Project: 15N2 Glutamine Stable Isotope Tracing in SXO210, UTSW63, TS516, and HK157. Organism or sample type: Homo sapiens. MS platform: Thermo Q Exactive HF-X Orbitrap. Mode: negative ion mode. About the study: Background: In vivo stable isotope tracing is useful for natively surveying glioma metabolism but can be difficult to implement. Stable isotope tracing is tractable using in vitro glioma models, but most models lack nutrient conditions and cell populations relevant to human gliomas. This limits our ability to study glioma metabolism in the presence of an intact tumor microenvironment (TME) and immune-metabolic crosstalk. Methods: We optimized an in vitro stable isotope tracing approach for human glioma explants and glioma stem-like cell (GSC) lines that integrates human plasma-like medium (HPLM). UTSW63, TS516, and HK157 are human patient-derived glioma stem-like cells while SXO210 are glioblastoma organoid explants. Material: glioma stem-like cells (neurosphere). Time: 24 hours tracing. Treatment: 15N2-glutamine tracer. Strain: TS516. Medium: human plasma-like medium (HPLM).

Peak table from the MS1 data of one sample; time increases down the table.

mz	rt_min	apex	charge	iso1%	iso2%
277.184	3.32	6.5e4	-	-	-
170.996	3.32	4.4e4	-	-	-
125.025	3.34	2.1e5	-	-	-
93.009	3.34	1.2e5	-	-	-
224.861	3.34	9.1e4	-	-	-
196.026	3.34	6.4e4	-	-	-
176.983	3.36	5.5e5	-	-	-
96.977	3.36	2.4e5	-	-	-
136.943	3.36	1.5e5	-	-	-
371.059	3.36	1.3e5	-	-	-
254.961	3.36	9.6e4	-	-	-
185.014	3.36	8.3e4	-	-	-
137.991	3.36	8.1e4	-	-	-
270.880	3.36	5.9e4	-	-	-
105.017	3.36	5.7e4	-	-	-
83.025	3.36	5.3e4	-	-	-
188.010	3.36	5.2e4	-	-	-
233.924	3.36	4.8e4	-	-	-
254.874	3.36	4.5e4	-	-	-
142.004	3.36	4.4e4	-	-	-
225.007	3.36	4.3e4	-	-	-
166.054	3.38	8.0e5	-	-	-
232.924	3.38	2.3e5	-	-	-
173.957	3.38	1.8e5	-	-	-
116.972	3.38	8.3e4	-	-	-
261.134	3.38	6.0e4	-	-	-
305.215	3.38	4.4e4	-	-	-
171.066	3.40	1.6e5	-	-	-
168.999	3.40	1.1e5	-	-	-
384.959	3.40	9.6e4	-	-	-
198.965	3.40	6.3e4	-	-	-
137.996	3.40	6.0e4	-	-	-
726.545	3.40	4.6e4	-	-	-
143.991	3.40	4.3e4	-	-	-
152.939	3.42	1.1e5	-	-	-
96.960	3.42	7.3e4	-	-	-
291.200	3.42	6.1e4	-	-	-
309.170	3.42	6.0e4	-	-	-
223.030	3.42	5.2e4	-	-	-
169.030	3.44	1.7e5	-	-	-
165.013	3.44	1.6e5	-	-	-
109.025	3.44	4.8e4	-	-	-
94.982	3.46	3.9e5	-	-	-
96.977	3.46	2.6e5	-	-	-
94.983	3.46	1.4e5	-	-	-
121.944	3.46	9.0e4	-	-	-
384.957	3.46	8.8e4	-	-	-
136.012	3.46	6.9e4	-	-	-
136.018	3.46	6.8e4	-	-	-
185.005	3.46	5.7e4	-	-	-
162.077	3.48	2.6e5	-	-	-
248.581	3.48	8.6e4	-	-	-
233.041	3.48	4.6e4	-	-	-
87.045	3.50	8.8e5	-	-	-
135.985	3.50	8.8e4	-	-	-
160.512	3.50	5.3e4	-	-	-
166.016	3.52	7.3e4	-	-	-
168.985	3.54	1.1e5	-	-	-
185.998	3.54	6.5e4	-	-	-
205.026	3.54	4.4e4	-	-	-
72.993	3.56	3.9e5	-	-	-
115.934	3.58	1.7e5	-	-	-
131.908	3.59	5.6e4	-	-	-
156.912	3.61	5.6e4	-	-	-
146.966	3.63	8.1e5	-	-	-
158.927	3.63	1.2e5	-	-	-
142.953	3.65	3.5e5	-	-	-
248.080	3.65	2.5e5	-	-	-
269.063	3.65	1.3e5	-	-	-
272.032	3.65	1.2e5	-	-	-
205.964	3.65	8.3e4	-	-	-
156.910	3.65	6.0e4	-	-	-
97.968	3.65	4.9e4	-	-	-
235.879	3.65	4.5e4	-	-	-
154.914	3.67	7.6e5	-	-	-
73.970	3.67	4.8e5	-	-	-
209.977	3.67	6.7e4	-	-	-
163.015	3.67	6.4e4	-	-	-
116.958	3.67	6.0e4	-	-	-
310.013	3.67	5.0e4	-	-	-
119.947	3.69	2.8e5	-	-	-
162.940	3.69	9.5e4	-	-	-
117.931	3.69	5.7e4	-	-	-
200.129	3.69	5.4e4	-	-	-
230.032	3.69	4.4e4	-	-	-
159.102	3.71	6.9e4	-	-	-
233.103	3.71	6.0e4	-	-	-
384.986	3.73	6.2e4	-	-	-
212.027	3.73	4.4e4	-	-	-
158.046	3.75	5.4e4	-	-	-
73.970	3.79	6.2e5	-	-	-
212.079	3.79	7.2e4	-	-	-
80.965	3.79	6.7e4	-	-	-
121.030	3.81	8.8e5	-	-	-
105.960	3.81	1.3e5	-	-	-
385.115	3.81	7.6e4	-	-	-
150.947	3.81	6.2e4	-	-	-
159.066	3.81	5.0e4	-	-	-
77.969	3.81	4.9e4	-	-	-
185.998	3.81	4.6e4	-	-	-
173.963	3.83	8.1e4	-	-	-
143.035	3.83	5.8e4	-	-	-
72.993	3.85	4.9e5	-	-	-
198.965	3.85	6.0e4	-	-	-
215.092	3.85	5.2e4	-	-	-
225.006	3.85	4.7e4	-	-	-
192.903	3.85	4.3e4	-	-	-
134.973	3.87	2.2e5	-	-	-
157.050	3.87	5.7e4	-	-	-
246.890	3.87	4.4e4	-	-	-
190.895	3.87	4.4e4	-	-	-
95.025	3.89	7.6e4	-	-	-
168.948	3.91	1.7e5	-	-	-
168.985	3.91	1.2e5	-	-	-
108.902	3.91	5.6e4	-	-	-
185.014	3.91	5.1e4	-	-	-
124.991	3.91	4.4e4	-	-	-
384.830	3.93	1.0e5	-	-	-
156.955	3.93	8.7e4	-	-	-
134.996	3.93	5.9e4	-	-	-
87.030	3.93	4.8e4	-	-	-
96.977	3.95	1.4e5	-	-	-
157.989	3.95	7.4e4	-	-	-
198.954	3.97	1.2e5	-	-	-
121.054	3.97	7.3e4	-	-	-
262.872	3.97	5.0e4	-	-	-
121.026	3.99	4.5e4	-	-	-
173.515	3.99	4.3e4	-	-	-
172.929	4.00	1.0e5	-	-	-
137.991	4.00	5.7e4	-	-	-
230.913	4.00	4.4e4	-	-	-
156.991	4.02	9.9e5	-	-	-
138.987	4.02	2.3e5	-	-	-
192.066	4.02	1.6e5	-	-	-
194.940	4.02	9.7e4	-	-	-
385.109	4.02	9.7e4	-	-	-
117.056	4.02	8.1e4	-	-	-
270.880	4.02	5.3e4	-	-	-
76.970	4.04	6.9e5	-	-	-
210.913	4.04	1.4e5	-	-	-
224.862	4.04	7.7e4	-	-	-
160.949	4.04	5.7e4	-	-	-
238.901	4.04	5.1e4	-	-	-
229.111	4.04	4.7e4	-	-	-
125.025	4.06	1.5e5	-	-	-
384.985	4.06	8.5e4	-	-	-
198.965	4.06	6.5e4	-	-	-
196.900	4.06	6.2e4	-	-	-
136.045	4.06	5.6e4	-	-	-
211.964	4.10	6.1e4	-	-	-
308.891	4.10	4.4e4	-	-	-
94.964	4.12	8.7e4	-	-	-
105.017	4.12	5.7e4	-	-	-
140.986	4.12	5.5e4	-	-	-
215.021	4.12	5.4e4	-	-	-
164.984	4.12	4.9e4	-	-	-
160.969	4.14	4.7e4	-	-	-
152.939	4.16	8.6e4	-	-	-
174.954	4.16	7.4e4	-	-	-
185.014	4.16	4.9e4	-	-	-
168.985	4.18	1.4e5	-	-	-
384.957	4.18	7.7e4	-	-	-
120.977	4.18	4.4e4	-	-	-
168.986	4.20	1.8e5	-	-	-
384.960	4.20	1.3e5	-	-	-
168.995	4.20	6.1e4	-	-	-
168.977	4.20	4.9e4	-	-	-
385.975	4.22	8.9e5	-	-	-
169.030	4.22	2.0e5	-	-	-
101.080	4.22	4.7e4	-	-	-
190.054	4.24	4.8e5	1	8	-
168.993	4.24	1.1e5	-	-	-
385.113	4.24	1.1e5	-	-	-
720.897	4.26	9.2e4	2	72	-
83.025	4.26	5.1e4	-	-	-
254.874	4.26	4.9e4	-	-	-
212.079	4.26	4.7e4	-	-	-
384.834	4.28	9.3e4	-	-	-
102.019	4.28	7.7e4	-	-	-
146.046	4.28	7.4e4	-	-	-
172.958	4.30	9.4e5	-	-	-
98.949	4.30	7.2e5	-	-	-
281.248	4.30	1.8e5	-	-	-
168.993	4.30	1.0e5	-	-	-
296.006	4.30	5.7e4	-	-	-
124.996	4.32	6.6e4	-	-	-
73.041	4.32	6.3e4	-	-	-
129.055	4.34	2.8e5	-	-	-
168.947	4.34	1.2e5	-	-	-
757.916	4.34	5.9e4	1	41	-
158.989	4.36	8.6e4	-	-	-
188.939	4.36	6.6e4	-	-	-
482.254	4.36	5.2e4	2	83	-
386.048	4.37	5.7e4	-	-	-
370.074	4.37	4.8e4	-	-	-
101.042	4.37	4.8e4	-	-	-
126.017	4.39	5.6e5	-	-	-
98.025	4.39	2.2e5	-	-	-
216.124	4.39	5.6e4	-	-	-
211.964	4.39	5.0e4	-	-	-
302.066	4.41	5.4e5	1	10	29
288.071	4.41	9.7e4	-	-	-
134.018	4.41	8.5e4	-	-	-
134.075	4.41	6.4e4	-	-	-
107.036	4.41	5.9e4	-	-	-
135.050	4.43	2.1e5	-	-	-
168.949	4.43	1.9e5	-	-	-
348.092	4.43	1.3e5	-	-	-
384.985	4.43	8.8e4	-	-	-
135.044	4.43	8.6e4	-	-	-
224.860	4.43	7.4e4	-	-	-
304.045	4.43	6.9e4	-	-	-
158.082	4.43	5.5e4	-	-	-
386.977	4.43	4.9e4	-	-	-
324.048	4.43	4.9e4	-	-	-
266.089	4.45	5.0e5	1	12	-
117.055	4.45	1.4e5	-	-	-
384.831	4.45	1.1e5	-	-	-
329.085	4.45	1.1e5	-	-	-
167.057	4.45	4.8e4	-	-	-
135.986	4.45	4.8e4	-	-	-
483.262	4.45	4.7e4	2	55	-
168.985	4.47	1.4e5	-	-	-
152.017	4.47	6.9e4	-	-	-
134.076	4.47	5.9e4	-	-	-
73.041	4.47	5.1e4	-	-	-
169.001	4.47	4.8e4	-	-	-
169.030	4.49	1.9e5	-	-	-
385.113	4.49	1.0e5	-	-	-
229.041	4.49	5.3e4	-	-	-
136.044	4.49	4.8e4	-	-	-
203.021	4.49	4.6e4	-	-	-
101.079	4.49	4.6e4	-	-	-
212.079	4.49	4.4e4	-	-	-
384.827	4.51	6.8e4	-	-	-
208.095	4.55	9.5e4	-	-	-
224.860	4.57	8.1e4	-	-	-
85.029	4.59	3.2e5	-	-	-
146.028	4.59	9.4e4	-	-	-
244.905	4.61	1.1e5	-	-	-
384.985	4.61	8.4e4	-	-	-
148.061	4.63	2.2e5	-	-	-
169.098	4.63	1.3e5	-	-	-
136.991	4.63	1.3e5	-	-	-
176.038	4.63	1.2e5	-	-	-
214.939	4.63	1.1e5	-	-	-
278.845	4.63	6.1e4	-	-	-
134.047	4.65	3.8e5	-	-	-
168.985	4.65	1.5e5	-	-	-
166.054	4.67	8.1e5	-	-	-
180.952	4.67	9.8e4	-	-	-
168.993	4.67	9.3e4	-	-	-
140.986	4.67	7.7e4	-	-	-
141.020	4.67	4.4e4	-	-	-
101.042	4.68	4.3e4	-	-	-
137.035	4.70	2.4e5	-	-	-
186.013	4.70	1.4e5	-	-	-
145.050	4.70	1.1e5	-	-	-
260.879	4.70	9.4e4	-	-	-
260.093	4.70	8.4e4	-	-	-
162.960	4.70	7.8e4	-	-	-
305.079	4.72	1.5e5	-	-	-
278.060	4.72	1.2e5	-	-	-
168.949	4.74	1.5e5	-	-	-
302.104	4.74	1.2e5	-	-	-
208.065	4.74	9.5e4	-	-	-
384.834	4.74	7.8e4	-	-	-
321.052	4.74	6.9e4	-	-	-
147.066	4.74	6.3e4	-	-	-
318.078	4.74	5.3e4	-	-	-
240.099	4.74	5.3e4	-	-	-
73.018	4.74	5.0e4	-	-	-
87.047	4.74	4.6e4	-	-	-
168.994	4.76	7.7e4	-	-	-
94.964	4.76	5.3e4	-	-	-
270.101	4.78	3.2e5	-	-	-
336.056	4.80	7.2e4	-	-	-
349.055	4.80	6.8e4	-	-	-
313.053	4.80	5.8e4	-	-	-
94.998	4.80	5.6e4	-	-	-
341.039	4.80	4.6e4	-	-	-
325.011	4.80	4.5e4	-	-	-
131.071	4.80	4.3e4	-	-	-
394.998	4.80	4.3e4	-	-	-
273.060	4.82	2.4e5	1	15	-
333.081	4.82	1.3e5	-	-	-
110.024	4.82	1.1e5	-	-	-
309.037	4.82	1.1e5	-	-	-
306.058	4.82	1.1e5	-	-	-
325.065	4.82	9.3e4	-	-	-
385.109	4.82	8.6e4	-	-	-
355.063	4.82	7.9e4	-	-	-
73.029	4.82	7.3e4	-	-	-
303.083	4.82	7.3e4	-	-	-
224.861	4.82	5.9e4	-	-	-
111.020	4.84	4.5e5	-	-	-
279.039	4.84	2.9e5	1	15	33
169.029	4.84	1.4e5	-	-	-
289.034	4.84	9.9e4	-	-	-
347.047	4.84	4.7e4	-	-	-
112.040	4.86	2.4e5	-	-	-
230.045	4.86	1.7e5	-	-	-
139.051	4.86	7.4e4	-	-	-
296.100	4.86	7.3e4	-	-	-
371.037	4.86	7.1e4	-	-	-
164.978	4.86	4.9e4	-	-	-
310.877	4.86	4.3e4	-	-	-
96.970	4.88	1.1e5	-	-	-
72.993	4.90	6.6e5	-	-	-
128.010	4.90	4.1e5	-	-	-
84.951	4.90	8.8e4	-	-	-
141.048	4.90	8.0e4	-	-	-
178.934	4.90	5.3e4	-	-	-
82.954	4.92	3.2e5	-	-	-
157.013	4.92	2.7e5	-	-	-
110.976	4.92	2.6e5	-	-	-
384.986	4.92	6.9e4	-	-	-
254.990	4.92	6.7e4	-	-	-
294.982	4.92	6.4e4	-	-	-
336.993	4.92	5.0e4	-	-	-
299.037	4.92	4.5e4	-	-	-
144.012	4.94	1.9e5	-	-	-
217.034	4.94	1.0e5	-	-	-
172.987	4.94	9.8e4	-	-	-
92.025	4.94	8.1e4	-	-	-
165.076	4.94	7.4e4	-	-	-
239.016	4.94	6.6e4	-	-	-
192.990	4.94	6.6e4	-	-	-
141.012	4.94	6.6e4	-	-	-
134.023	4.94	4.7e4	-	-	-
100.022	4.96	3.0e5	-	-	-
220.008	4.96	1.6e5	-	-	-
202.037	4.98	1.9e5	-	-	-
124.973	4.98	6.7e4	-	-	-
326.851	4.98	5.4e4	-	-	-
262.872	4.98	4.5e4	-	-	-
204.913	5.00	2.7e5	-	-	-
270.935	5.00	9.3e4	-	-	-
100.985	5.00	5.5e4	-	-	-
109.004	5.02	8.7e5	-	-	-
229.042	5.02	7.7e4	-	-	-
102.019	5.02	6.5e4	-	-	-
169.029	5.04	1.5e5	-	-	-
191.082	5.04	8.5e4	-	-	-
229.055	5.04	5.3e4	-	-	-
223.919	5.04	4.3e4	-	-	-
358.857	5.05	4.9e4	-	-	-
87.045	5.07	8.0e5	-	-	-
220.887	5.07	2.4e5	-	-	-
238.910	5.07	6.2e4	-	-	-
164.010	5.11	8.8e5	-	-	-
115.040	5.11	4.3e5	1	4	-
342.882	5.11	8.8e4	-	-	-
87.045	5.13	8.2e5	-	-	-
270.942	5.13	8.3e4	-	-	-
318.864	5.13	8.2e4	-	-	-
326.909	5.13	6.8e4	-	-	-
204.970	5.15	2.3e5	-	-	-
239.113	5.15	8.1e4	-	-	-
149.994	5.15	7.5e4	-	-	-
292.917	5.15	5.0e4	-	-	-
179.014	5.15	4.4e4	-	-	-
87.009	5.17	8.2e5	-	-	-
185.994	5.19	8.8e5	-	-	-
118.969	5.19	7.9e4	-	-	-
158.970	5.19	5.7e4	-	-	-
384.833	5.21	6.6e4	-	-	-
172.098	5.23	1.6e5	-	-	-
168.986	5.23	1.5e5	-	-	-
168.949	5.23	1.2e5	-	-	-
169.011	5.25	1.5e5	-	-	-
192.957	5.25	8.8e4	-	-	-
112.040	5.25	8.0e4	-	-	-
87.024	5.25	8.0e4	-	-	-
206.967	5.25	7.0e4	-	-	-
87.010	5.27	1.2e5	-	-	-
308.086	5.27	1.1e5	-	-	-
88.012	5.27	9.2e4	-	-	-
190.993	5.27	8.0e4	-	-	-
86.994	5.27	7.5e4	-	-	-
230.929	5.27	7.0e4	-	-	-
246.903	5.27	4.6e4	-	-	-
324.060	5.27	4.5e4	-	-	-
286.104	5.29	2.2e5	1	15	-
93.046	5.29	1.3e5	-	-	-
262.060	5.29	8.8e4	-	-	-
248.065	5.29	4.4e4	-	-	-
140.986	5.31	1.2e5	-	-	-
99.009	5.33	6.3e4	-	-	-
168.995	5.33	4.7e4	-	-	-
220.944	5.35	3.3e5	-	-	-
286.916	5.35	1.9e5	-	-	-
254.961	5.35	1.3e5	-	-	-
248.057	5.35	7.1e4	-	-	-
236.861	5.35	5.4e4	-	-	-
313.150	5.35	4.4e4	-	-	-
141.047	5.37	1.3e5	-	-	-
222.937	5.37	4.7e4	-	-	-
116.972	5.39	2.0e5	-	-	-
302.890	5.39	1.8e5	-	-	-
